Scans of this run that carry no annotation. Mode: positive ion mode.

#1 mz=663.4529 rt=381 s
dominant: [383.1402	439.2027	495.2653	551.3278]
intermediate: [57.0706	326.3410	327.0776	607.3914]
minor: [55.0282	74.0970]

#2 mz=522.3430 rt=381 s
dominant: [369.2968]
intermediate: [74.0969]

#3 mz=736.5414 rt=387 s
dominant: [74.0969	736.5323]
intermediate: [57.0705]
minor: [383.1399	439.2030	482.3078	495.2647	551.3281]

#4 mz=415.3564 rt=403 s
dominant: [151.0751]
intermediate: [177.0905	191.1060	205.1224	219.0303]
minor: [57.0702	219.0553	303.3405]

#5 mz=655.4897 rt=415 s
dominant: [502.3788	655.4894]
intermediate: [501.3768]
minor: [303.3205	319.2252	502.2947]

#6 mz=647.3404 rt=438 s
dominant: [647.3392]
intermediate: [219.0173	527.3870]
minor: [117.0423	120.9056	181.1033	303.3219]

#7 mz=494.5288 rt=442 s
dominant: [494.5280]
intermediate: [57.0706	74.0969	218.9935	219.0196	270.2784]
minor: [54.9464	71.0861	108.0117	142.9816	303.3371	329.6656	458.4070]

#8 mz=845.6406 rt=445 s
dominant: [845.6401]
intermediate: [218.9827	219.0104]
minor: [91.0574	101.8935	198.8328	303.3373	440.2149	628.7991]

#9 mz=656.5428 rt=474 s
dominant: [74.0969]
intermediate: [57.0705	218.9725]
minor: [144.1618	303.3187]

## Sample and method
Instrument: Q Exactive HF
Run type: medium control
Method: high mass range acquisition
Title: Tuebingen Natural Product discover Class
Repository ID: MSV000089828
